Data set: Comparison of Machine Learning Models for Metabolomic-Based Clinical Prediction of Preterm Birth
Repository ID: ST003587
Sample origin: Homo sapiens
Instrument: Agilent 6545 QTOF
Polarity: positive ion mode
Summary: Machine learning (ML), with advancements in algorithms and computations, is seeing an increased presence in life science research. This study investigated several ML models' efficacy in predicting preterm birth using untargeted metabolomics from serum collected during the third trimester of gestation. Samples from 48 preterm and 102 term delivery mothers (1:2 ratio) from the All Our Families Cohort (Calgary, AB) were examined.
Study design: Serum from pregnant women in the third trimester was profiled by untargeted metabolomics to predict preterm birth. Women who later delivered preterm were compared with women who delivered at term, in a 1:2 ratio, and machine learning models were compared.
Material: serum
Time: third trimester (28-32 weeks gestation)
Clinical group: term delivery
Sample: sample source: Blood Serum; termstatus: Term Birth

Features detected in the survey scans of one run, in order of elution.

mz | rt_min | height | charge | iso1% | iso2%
299.145 | 3.88 | 4.0e3 | - | - | -
524.282 | 3.88 | 2.5e3 | 1 | 25 | -
202.180 | 3.88 | 1.5e3 | - | - | -
506.303 | 3.88 | 1.3e3 | - | - | -
168.018 | 3.88 | 1.1e3 | - | - | -
281.133 | 3.88 | 8.8e2 | 2 | 36 | -
153.091 | 3.88 | 7.2e2 | - | - | -
193.046 | 3.88 | 3.5e3 | 1 | 8 | -
195.062 | 3.88 | 1.5e3 | - | - | -
171.065 | 3.88 | 1.5e3 | - | - | -
257.134 | 3.89 | 7.1e2 | - | - | -
115.075 | 3.89 | 6.8e2 | - | - | -
253.154 | 3.90 | 4.0e3 | 1 | 13 | -
256.024 | 3.90 | 1.4e3 | - | - | -
250.083 | 3.90 | 1.2e3 | - | - | -
138.091 | 3.90 | 1.1e3 | - | - | -
308.109 | 3.91 | 1.0e3 | - | - | -
211.143 | 3.91 | 8.2e2 | - | - | -
330.177 | 3.91 | 4.4e3 | 1 | 18 | -
243.119 | 3.92 | 2.4e3 | 1 | 15 | -
240.158 | 3.92 | 9.0e2 | - | - | -
123.091 | 3.92 | 8.2e2 | - | - | -
125.107 | 3.92 | 1.7e3 | - | - | -
179.127 | 3.92 | 1.5e3 | - | - | -
140.068 | 3.92 | 1.4e3 | - | - | -
88.039 | 3.92 | 1.1e3 | - | - | -
437.224 | 3.92 | 9.4e2 | 1 | 35 | -
194.079 | 3.92 | 7.3e2 | - | - | -
144.102 | 3.93 | 4.0e3 | - | - | -
225.159 | 3.93 | 9.4e2 | - | - | -
122.096 | 3.93 | 3.9e3 | - | - | -
147.041 | 3.93 | 1.6e3 | - | - | -
352.222 | 3.93 | 9.0e2 | - | - | -
125.059 | 3.94 | 4.4e3 | - | - | -
445.230 | 3.94 | 2.3e3 | - | - | -
521.295 | 3.94 | 2.1e3 | 1 | 27 | -
191.029 | 3.94 | 1.8e3 | - | - | -
280.123 | 3.94 | 1.1e3 | 2 | 36 | -
101.059 | 3.94 | 9.6e2 | - | - | -
490.251 | 3.94 | 8.4e2 | - | - | -
